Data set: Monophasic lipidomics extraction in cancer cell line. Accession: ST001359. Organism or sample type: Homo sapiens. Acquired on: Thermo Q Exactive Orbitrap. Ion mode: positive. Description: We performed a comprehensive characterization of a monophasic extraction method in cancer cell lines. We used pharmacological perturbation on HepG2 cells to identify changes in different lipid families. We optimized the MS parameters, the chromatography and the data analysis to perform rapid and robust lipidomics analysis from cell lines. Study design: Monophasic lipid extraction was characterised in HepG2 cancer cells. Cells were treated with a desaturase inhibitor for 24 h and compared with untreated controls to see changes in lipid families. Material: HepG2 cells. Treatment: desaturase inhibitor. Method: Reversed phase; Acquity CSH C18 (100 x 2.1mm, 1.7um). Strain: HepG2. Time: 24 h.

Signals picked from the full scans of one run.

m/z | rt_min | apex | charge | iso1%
392.8219 | 2.46 | 3.7e5 | - | -
610.7589 | 2.46 | 3.4e5 | - | -
1049.3275 | 2.49 | 2.1e5 | - | -
433.3320 | 2.55 | 2.0e5 | 1 | 32
411.8668 | 2.57 | 3.2e5 | - | -
747.4886 | 2.57 | 2.8e5 | - | -
524.3721 | 2.61 | 2.7e6 | 1 | 29
746.4852 | 2.61 | 6.2e5 | - | -
490.7999 | 2.63 | 4.2e5 | - | -
370.8402 | 2.64 | 1.9e5 | - | -
512.7808 | 2.64 | 4.7e5 | - | -
332.9337 | 2.72 | 4.5e5 | - | -
504.3065 | 2.73 | 2.6e5 | 1 | 31
550.3877 | 2.73 | 2.5e5 | 1 | 31
482.3248 | 2.74 | 2.3e6 | 1 | 26
341.3053 | 2.74 | 2.0e5 | 1 | 21
708.7345 | 2.76 | 2.5e5 | - | -
588.7774 | 2.76 | 2.4e5 | - | -
674.4633 | 2.77 | 1.5e6 | 1 | 42
436.3553 | 2.77 | 8.5e5 | 1 | 26
695.3926 | 2.78 | 3.4e5 | 1 | 43
408.2934 | 2.81 | 1.1e6 | 1 | 27
546.3531 | 2.81 | 8.8e5 | 1 | 32
527.3798 | 2.81 | 3.9e5 | 1 | 10
562.3270 | 2.81 | 2.1e5 | 1 | 30
291.9070 | 2.82 | 2.3e5 | - | -
329.0054 | 2.83 | 4.1e5 | - | -
326.3056 | 2.85 | 2.9e5 | 1 | 23
269.2266 | 2.92 | 2.7e6 | 1 | 22
383.3312 | 2.92 | 3.1e5 | 1 | 31
255.2109 | 2.92 | 2.4e5 | 1 | 21
286.2293 | 2.92 | 9.1e5 | 1 | 18
526.2886 | 2.93 | 3.8e5 | 1 | 27
550.3873 | 2.94 | 2.7e6 | 1 | 33
327.0084 | 2.94 | 4.1e5 | - | -
341.3053 | 2.94 | 2.6e5 | - | -
624.2656 | 2.95 | 6.6e5 | - | -
744.2245 | 2.95 | 2.7e5 | 1 | 28
504.3064 | 2.95 | 2.7e6 | 1 | 26
716.2256 | 2.95 | 3.8e5 | - | -
464.3141 | 2.95 | 3.7e5 | 1 | 28
858.1709 | 2.95 | 2.3e5 | 1 | 28
520.2806 | 2.96 | 4.6e5 | 1 | 28
842.2016 | 2.96 | 3.2e5 | 1 | 24
836.1850 | 2.96 | 2.8e5 | 1 | 30
963.6424 | 2.96 | 2.5e5 | 1 | 46
722.2426 | 2.96 | 2.5e5 | 1 | 34
430.3895 | 2.97 | 1.4e6 | 1 | 27
640.2398 | 2.97 | 2.0e5 | 1 | 30
672.5265 | 3.01 | 1.9e5 | 1 | 41
411.2899 | 3.04 | 6.9e5 | 1 | 31
400.3790 | 3.04 | 2.9e5 | 1 | 24
628.5002 | 3.04 | 2.3e5 | 1 | 40
313.2741 | 3.06 | 2.7e5 | 1 | 22
354.3369 | 3.09 | 2.0e5 | - | -
508.3409 | 3.10 | 5.4e5 | 1 | 28
584.4740 | 3.10 | 3.0e5 | 1 | 35
540.4477 | 3.15 | 3.6e5 | 1 | 32
508.3770 | 3.17 | 1.7e6 | 1 | 29
538.3878 | 3.17 | 3.4e5 | 1 | 30
496.4215 | 3.19 | 3.7e5 | - | -
585.2714 | 3.20 | 4.5e5 | 1 | 35
452.3953 | 3.24 | 3.3e5 | - | -
554.1769 | 3.26 | 4.3e5 | 1 | 46
372.3476 | 3.32 | 3.4e5 | 1 | 25
316.9614 | 3.32 | 2.7e5 | - | -
538.3879 | 3.40 | 2.6e5 | 1 | 32
372.3477 | 3.56 | 2.8e5 | 1 | 24
686.7500 | 3.58 | 2.3e5 | - | -
415.3212 | 3.60 | 4.3e6 | 1 | 30
397.3106 | 3.60 | 6.2e5 | 1 | 32
328.3214 | 3.86 | 4.3e5 | 1 | 22
561.4188 | 3.88 | 1.0e6 | 1 | 37
575.4345 | 3.88 | 7.4e5 | 1 | 37
474.3139 | 3.89 | 9.0e5 | 1 | 32
399.3262 | 3.94 | 2.5e6 | 1 | 30
440.3526 | 3.94 | 2.1e5 | 1 | 37
552.4034 | 3.97 | 1.2e6 | 1 | 32
367.3363 | 4.06 | 2.3e6 | 1 | 29
369.3520 | 4.06 | 1.7e6 | 1 | 31
655.5452 | 4.06 | 1.1e6 | 1 | 45
511.2838 | 4.06 | 2.8e5 | 1 | 31
631.2426 | 4.06 | 2.6e5 | 1 | 33
683.5764 | 4.06 | 2.2e5 | 1 | 45
669.5608 | 4.06 | 7.0e5 | 1 | 43
641.5296 | 4.06 | 6.7e5 | 1 | 43
578.4189 | 4.06 | 2.8e5 | 1 | 38
575.4792 | 4.10 | 6.3e5 | 1 | 39
510.3562 | 4.15 | 4.6e5 | 1 | 32
401.3417 | 4.22 | 2.3e5 | 1 | 26
310.3107 | 4.26 | 6.3e5 | 1 | 21
584.4432 | 4.26 | 2.7e5 | 1 | 38
628.1958 | 4.36 | 6.8e5 | 1 | 54
401.3418 | 4.39 | 2.8e6 | 1 | 30
536.4085 | 4.39 | 6.2e5 | 1 | 35
355.2889 | 4.43 | 2.6e5 | - | -
878.5791 | 4.44 | 7.1e5 | 1 | 62
336.3264 | 4.49 | 2.7e5 | 1 | 25
385.3469 | 4.53 | 3.6e5 | 1 | 30
538.4241 | 4.53 | 3.2e5 | 1 | 32
430.8624 | 4.55 | 8.0e5 | - | -
670.7807 | 4.55 | 6.8e5 | - | -
550.8219 | 4.55 | 3.9e5 | - | -
458.8615 | 4.55 | 2.4e5 | - | -
648.7986 | 4.55 | 2.1e5 | - | -
452.8444 | 4.56 | 1.3e6 | - | -
401.3415 | 4.59 | 4.7e5 | 1 | 28
926.6674 | 4.60 | 2.6e5 | - | -
494.3607 | 4.62 | 8.0e5 | 1 | 26
812.7224 | 4.62 | 3.9e5 | - | -
784.7231 | 4.62 | 2.4e5 | - | -
354.2853 | 4.64 | 1.3e6 | - | -
904.6835 | 4.64 | 2.6e5 | - | -
450.3577 | 4.65 | 2.4e6 | 1 | 29
422.3263 | 4.65 | 1.2e6 | 1 | 28
798.5878 | 4.65 | 7.9e5 | 1 | 55
429.2400 | 4.66 | 5.3e6 | 1 | 27
436.3418 | 4.66 | 3.7e6 | 1 | 28
435.3216 | 4.66 | 2.3e6 | 1 | 28
464.3735 | 4.66 | 1.6e6 | 1 | 30
454.2926 | 4.66 | 1.3e6 | 1 | 27
691.4179 | 4.66 | 8.1e5 | 1 | 46
504.3429 | 4.66 | 6.7e5 | 1 | 35
692.7627 | 4.66 | 5.3e5 | - | -
819.5169 | 4.66 | 4.3e5 | 1 | 56
806.7088 | 4.66 | 2.7e5 | - | -
745.1442 | 4.66 | 2.6e5 | 1 | 22
723.1615 | 4.66 | 2.1e5 | 1 | 29
332.8849 | 4.66 | 3.1e5 | - | -
496.8069 | 4.67 | 6.2e5 | - | -
736.7280 | 4.67 | 2.8e5 | - | -
828.6939 | 4.68 | 2.4e5 | - | -
1046.6268 | 4.68 | 2.1e5 | - | -
572.8036 | 4.69 | 8.0e5 | - | -
395.8937 | 4.69 | 5.2e5 | - | -
1024.6427 | 4.69 | 2.5e5 | - | -
492.7992 | 4.69 | 2.0e5 | - | -
373.9119 | 4.69 | 9.5e5 | - | -
392.9427 | 4.69 | 4.8e5 | - | -
1002.6595 | 4.70 | 2.2e5 | - | -
1038.6528 | 4.73 | 6.0e5 | 1 | 63
335.9924 | 4.76 | 3.0e5 | - | -
426.3945 | 4.76 | 2.2e5 | - | -
584.4430 | 4.79 | 1.0e6 | 1 | 40
354.8671 | 4.79 | 5.5e5 | - | -
448.3916 | 4.82 | 3.8e6 | 1 | 31
430.3806 | 4.82 | 3.3e6 | 1 | 33
490.4261 | 4.82 | 3.4e5 | 1 | 37
535.4966 | 4.82 | 2.4e5 | 1 | 41
429.3733 | 4.82 | 6.7e5 | - | -
594.7854 | 4.86 | 6.2e5 | - | -
1022.6589 | 4.86 | 3.9e5 | 1 | 64
376.8490 | 4.86 | 3.4e5 | - | -
275.9350 | 4.86 | 2.4e5 | - | -
297.9168 | 4.86 | 2.3e5 | - | -
474.8261 | 4.86 | 1.1e6 | - | -
950.6358 | 4.86 | 2.4e5 | 1 | 61
768.7575 | 4.89 | 2.0e5 | - | -
368.4255 | 4.93 | 2.7e5 | 1 | 31
966.6315 | 4.95 | 7.8e5 | 1 | 63
560.4236 | 5.05 | 2.7e5 | 1 | 38
950.6362 | 5.08 | 5.2e5 | 1 | 60
790.7397 | 5.12 | 4.2e5 | - | -
888.7169 | 5.12 | 2.4e5 | - | -
580.4348 | 5.16 | 3.7e5 | 1 | 31
387.3627 | 5.19 | 3.8e5 | 1 | 27
606.4506 | 5.19 | 3.0e5 | 1 | 39
367.3363 | 5.30 | 7.5e5 | 1 | 28
1141.6860 | 5.32 | 3.4e5 | 1 | 62
538.3878 | 5.33 | 3.6e5 | 1 | 29
702.2144 | 5.36 | 8.4e5 | 1 | 67
321.3154 | 5.39 | 2.6e5 | 1 | 25
546.4079 | 5.39 | 2.2e5 | - | -
647.5130 | 5.40 | 1.9e6 | 1 | 42
675.6769 | 5.40 | 1.7e6 | 1 | 47
772.5493 | 5.40 | 2.8e5 | 1 | 49
884.5448 | 5.43 | 3.2e6 | 1 | 57
889.4999 | 5.43 | 1.7e6 | 1 | 55
385.2741 | 5.43 | 4.4e5 | 1 | 27
911.4818 | 5.43 | 2.7e5 | 1 | 65
867.5178 | 5.43 | 2.3e5 | 1 | 54
905.4733 | 5.43 | 2.3e5 | 1 | 58
414.9248 | 5.48 | 2.7e5 | - | -
1011.6180 | 5.52 | 8.5e5 | 1 | 63
1027.5918 | 5.52 | 4.9e5 | 1 | 68
1076.7410 | 5.52 | 3.6e5 | 1 | 66
1090.7561 | 5.52 | 2.0e5 | 1 | 68
810.5292 | 5.53 | 3.4e5 | 1 | 47
776.5806 | 5.53 | 3.0e5 | 1 | 48
815.4847 | 5.54 | 1.9e5 | 1 | 48
536.4447 | 5.54 | 2.1e5 | 1 | 29
564.4398 | 5.55 | 2.9e5 | 1 | 34
673.5288 | 5.57 | 1.8e6 | 1 | 43
650.4766 | 5.58 | 2.0e6 | 1 | 39
480.8437 | 5.62 | 4.5e5 | - | -
360.8842 | 5.62 | 4.4e5 | - | -
578.8216 | 5.62 | 2.0e5 | - | -
419.3160 | 5.64 | 5.9e5 | 1 | 31
506.4211 | 5.64 | 2.4e5 | 1 | 36
910.6993 | 5.65 | 3.0e5 | - | -
541.5311 | 5.65 | 2.3e5 | - | -
454.4261 | 5.66 | 6.2e5 | - | -
932.6822 | 5.68 | 2.4e5 | - | -
566.4555 | 5.69 | 8.0e5 | 1 | 33
798.5650 | 5.77 | 2.1e5 | 1 | 53
955.5702 | 5.78 | 6.3e5 | 1 | 66
1004.7195 | 5.78 | 5.0e5 | 1 | 64
939.5962 | 5.78 | 4.5e5 | 1 | 69
1018.7353 | 5.78 | 3.3e5 | 1 | 65
948.6519 | 5.78 | 2.1e5 | - | -
862.5603 | 5.79 | 1.7e6 | 1 | 55
867.5155 | 5.79 | 9.9e5 | 1 | 50
649.5286 | 5.79 | 5.4e5 | 1 | 38
455.4297 | 5.79 | 1.9e5 | - | -
522.3927 | 5.79 | 3.1e5 | 1 | 29
1155.7017 | 5.81 | 3.4e5 | 1 | 65
382.3236 | 5.87 | 3.2e5 | - | -
700.4922 | 5.87 | 2.0e5 | 1 | 42
262.9072 | 5.88 | 1.2e6 | - | -
1030.6591 | 5.88 | 2.0e5 | - | -
836.5448 | 5.88 | 3.0e5 | 1 | 56
363.3048 | 5.90 | 3.0e5 | 1 | 28
381.3158 | 5.90 | 2.3e5 | - | -
664.4922 | 5.91 | 3.0e5 | 1 | 40
834.7059 | 5.92 | 2.4e5 | - | -
502.8254 | 5.93 | 4.3e5 | - | -
661.5289 | 5.93 | 2.9e6 | 1 | 39
528.4995 | 5.94 | 2.1e5 | - | -
382.8662 | 5.95 | 1.5e6 | - | -
622.7843 | 5.95 | 3.1e5 | - | -
427.3787 | 5.96 | 8.7e5 | 1 | 28
449.3609 | 5.96 | 3.2e5 | - | -
514.4836 | 5.97 | 5.5e5 | - | -
444.4053 | 5.97 | 5.4e5 | 1 | 27
714.7457 | 5.98 | 3.3e5 | - | -
515.4872 | 6.00 | 1.9e5 | - | -
886.5578 | 6.01 | 2.0e5 | 1 | 61
676.4921 | 6.01 | 2.2e6 | 1 | 42
600.8027 | 6.01 | 5.9e5 | - | -
798.5653 | 6.04 | 3.5e5 | 1 | 49
776.5801 | 6.04 | 3.2e5 | 1 | 46
719.5707 | 6.04 | 6.9e5 | 1 | 43
382.3237 | 6.04 | 3.6e5 | - | -
774.5651 | 6.04 | 3.0e5 | 1 | 47
383.3312 | 6.05 | 7.8e5 | 1 | 29
698.7797 | 6.05 | 2.3e5 | - | -
874.5450 | 6.07 | 2.5e5 | 1 | 48
852.5550 | 6.09 | 6.4e5 | 1 | 52
664.4923 | 6.10 | 1.2e6 | 1 | 41
687.5445 | 6.15 | 4.4e5 | 1 | 42
840.5762 | 6.16 | 3.6e5 | 1 | 50
845.5310 | 6.16 | 2.1e5 | 1 | 48
752.5235 | 6.17 | 2.8e6 | 1 | 46
691.5394 | 6.17 | 5.7e5 | 1 | 42
901.5217 | 6.19 | 2.8e5 | 1 | 55
736.5130 | 6.25 | 2.1e5 | 1 | 46
874.5446 | 6.28 | 2.5e5 | 1 | 52
812.5442 | 6.28 | 1.6e6 | 1 | 49
817.4994 | 6.28 | 1.2e6 | 1 | 55
776.2328 | 6.28 | 8.0e5 | 1 | 75
381.3156 | 6.28 | 2.6e5 | - | -
313.2738 | 6.28 | 2.5e5 | - | -
795.5181 | 6.28 | 2.2e5 | 1 | 55
385.2738 | 6.28 | 1.9e5 | 1 | 24
382.3230 | 6.30 | 2.8e6 | 1 | 30
365.3194 | 6.30 | 1.3e6 | 1 | 28
608.4656 | 6.30 | 6.0e5 | 1 | 42
363.3046 | 6.30 | 2.3e5 | - | -
364.3125 | 6.31 | 2.2e6 | - | -
1191.6986 | 6.31 | 3.8e6 | 1 | 69
878.6203 | 6.31 | 3.2e5 | 1 | 55
716.5683 | 6.31 | 2.9e5 | - | -
1151.7058 | 6.31 | 2.4e5 | 1 | 65
698.5568 | 6.31 | 2.0e5 | 1 | 42
850.5896 | 6.32 | 3.0e5 | 1 | 52
663.5440 | 6.33 | 4.4e5 | 1 | 43
700.4917 | 6.33 | 2.5e5 | 1 | 45
717.5542 | 6.34 | 2.1e6 | 1 | 46
675.5440 | 6.34 | 1.2e6 | 1 | 41
828.5549 | 6.34 | 4.9e5 | 1 | 56
1161.6580 | 6.34 | 4.4e5 | 1 | 63
263.2695 | 6.37 | 2.4e5 | - | -
901.5632 | 6.39 | 2.2e5 | - | -
738.5285 | 6.41 | 2.4e5 | - | -
743.4836 | 6.41 | 2.4e5 | 1 | 40
843.5150 | 6.42 | 3.9e6 | 1 | 52
339.2894 | 6.42 | 7.6e5 | 1 | 24
710.4760 | 6.42 | 7.3e5 | 1 | 45
821.5333 | 6.42 | 7.1e5 | 1 | 50
385.2739 | 6.42 | 6.1e5 | 1 | 28
854.5697 | 6.42 | 5.6e5 | 1 | 64
859.4888 | 6.42 | 4.6e5 | 1 | 51
900.5600 | 6.42 | 3.9e5 | - | -
985.4557 | 6.42 | 2.9e5 | 1 | 56
447.3468 | 6.42 | 2.7e5 | - | -
963.4740 | 6.42 | 2.6e5 | 1 | 54
804.4797 | 6.42 | 2.2e5 | 1 | 54
905.5156 | 6.42 | 2.1e5 | 1 | 50
782.4973 | 6.42 | 9.5e5 | 1 | 48
750.5646 | 6.42 | 6.3e5 | 1 | 48
865.4968 | 6.42 | 5.5e5 | 1 | 50
908.6378 | 6.42 | 3.6e5 | 1 | 55
803.5214 | 6.44 | 2.9e5 | 1 | 46
462.3609 | 6.44 | 2.8e5 | 1 | 28
922.6536 | 6.45 | 2.6e5 | 1 | 53
702.5065 | 6.46 | 2.7e6 | 1 | 43
1195.7308 | 6.47 | 2.0e5 | 1 | 87
878.5690 | 6.48 | 2.9e6 | 1 | 59
795.5020 | 6.48 | 1.3e6 | 1 | 42
828.5537 | 6.48 | 8.6e5 | 1 | 53
1013.4372 | 6.48 | 4.4e5 | 1 | 42
915.4612 | 6.48 | 3.6e5 | 1 | 42
1007.4218 | 6.48 | 2.8e5 | 1 | 48
566.4187 | 6.48 | 2.4e5 | 1 | 34
1127.3812 | 6.48 | 2.1e5 | 1 | 45
429.3725 | 6.50 | 4.7e6 | 1 | 32
958.5762 | 6.50 | 4.5e6 | 1 | 53
878.6190 | 6.50 | 2.7e6 | 1 | 56
697.5244 | 6.50 | 1.8e6 | 1 | 42
900.6005 | 6.50 | 1.4e6 | 1 | 41
1002.5398 | 6.50 | 1.4e6 | 1 | 55
980.5583 | 6.50 | 8.2e5 | 1 | 54
1122.4982 | 6.50 | 5.0e5 | 1 | 43
860.6076 | 6.50 | 5.0e5 | 1 | 51
817.4836 | 6.50 | 4.1e5 | 1 | 43
448.3908 | 6.50 | 3.7e5 | 1 | 33
536.5024 | 6.50 | 3.1e5 | 1 | 27
1035.4186 | 6.50 | 2.8e5 | 1 | 45
1094.4987 | 6.50 | 2.5e5 | 1 | 63
1116.4820 | 6.50 | 2.5e5 | 1 | 52
909.4453 | 6.50 | 2.3e5 | 1 | 50
1029.4040 | 6.50 | 2.2e5 | 1 | 38
940.5645 | 6.50 | 2.1e5 | 1 | 52
492.4769 | 6.51 | 2.4e5 | 1 | 40
535.4959 | 6.51 | 2.0e5 | - | -
366.3727 | 6.53 | 3.3e5 | 1 | 27
324.2170 | 6.53 | 2.9e5 | - | -
1153.7207 | 6.54 | 2.8e6 | 1 | 65
1175.7022 | 6.54 | 1.2e6 | 1 | 65
338.2326 | 6.54 | 2.4e5 | - | -
700.5704 | 6.54 | 2.2e5 | 1 | 47
1197.6838 | 6.54 | 2.2e5 | 1 | 49
722.5323 | 6.55 | 1.1e6 | 1 | 43
693.5525 | 6.55 | 1.9e5 | 1 | 43
888.5590 | 6.55 | 1.9e5 | 1 | 50
736.4906 | 6.56 | 2.3e6 | 1 | 45
383.3305 | 6.56 | 5.4e5 | 1 | 28
769.4994 | 6.56 | 3.6e5 | 1 | 51
758.4683 | 6.56 | 3.0e5 | 1 | 45
786.5055 | 6.57 | 1.9e5 | 1 | 46
834.5909 | 6.58 | 6.0e5 | 1 | 53
856.5754 | 6.58 | 3.7e5 | 1 | 41
800.5175 | 6.58 | 3.3e5 | 1 | 42
776.5782 | 6.59 | 2.4e5 | 1 | 49
1016.4008 | 6.60 | 4.8e5 | 1 | 52
918.4231 | 6.61 | 8.0e5 | 1 | 37
678.9664 | 6.61 | 3.7e5 | - | -
864.5746 | 6.61 | 3.5e5 | 1 | 57
1130.3436 | 6.61 | 3.4e5 | 1 | 43
1152.3269 | 6.61 | 2.7e5 | 1 | 47
934.3910 | 6.61 | 2.3e5 | 1 | 32
1136.3589 | 6.61 | 2.1e5 | 1 | 49
700.4869 | 6.61 | 5.4e6 | 1 | 42
798.4644 | 6.61 | 3.8e6 | 1 | 40
820.4467 | 6.61 | 1.8e6 | 1 | 40
1038.3816 | 6.61 | 8.0e5 | 1 | 43
1010.3835 | 6.61 | 7.2e5 | 1 | 39
1032.3660 | 6.61 | 4.7e5 | 1 | 50
1158.3398 | 6.61 | 3.1e5 | 1 | 40
690.5048 | 6.62 | 1.9e6 | 1 | 48
716.4605 | 6.62 | 6.7e5 | 1 | 39
912.4062 | 6.62 | 3.4e5 | 1 | 49
1054.3529 | 6.62 | 3.2e5 | 1 | 42
940.4046 | 6.62 | 2.3e5 | 1 | 55
750.5633 | 6.65 | 2.3e6 | 1 | 47
702.5094 | 6.65 | 3.4e5 | - | -
623.5030 | 6.66 | 5.4e6 | 1 | 47
850.5432 | 6.66 | 2.6e6 | 1 | 46
723.5398 | 6.66 | 1.4e6 | 1 | 43
855.4987 | 6.66 | 1.1e6 | 1 | 49
573.4872 | 6.66 | 9.2e5 | 1 | 32
1047.4539 | 6.66 | 8.8e5 | 1 | 50
800.5797 | 6.66 | 5.9e5 | 1 | 55
833.5159 | 6.66 | 5.4e5 | 1 | 78
1193.7114 | 6.66 | 3.8e5 | 1 | 58
688.5377 | 6.66 | 3.2e5 | 1 | 39
877.4780 | 6.66 | 2.2e5 | 1 | 64
1139.4153 | 6.66 | 2.2e5 | 1 | 45
1019.4574 | 6.66 | 2.0e5 | 1 | 53
883.5321 | 6.67 | 3.6e6 | 1 | 54
927.4954 | 6.67 | 1.9e6 | 1 | 56
1171.7300 | 6.67 | 1.1e6 | 1 | 71
921.4873 | 6.67 | 1.0e6 | 1 | 48
1025.4728 | 6.67 | 7.1e5 | 1 | 55
821.5166 | 6.67 | 6.7e5 | - | -
764.5440 | 6.67 | 4.4e5 | 1 | 46
1117.4335 | 6.67 | 3.0e5 | 1 | 70
970.6345 | 6.67 | 2.9e5 | 1 | 51
943.4713 | 6.67 | 2.8e5 | 1 | 58
1145.4305 | 6.67 | 2.5e5 | 1 | 51
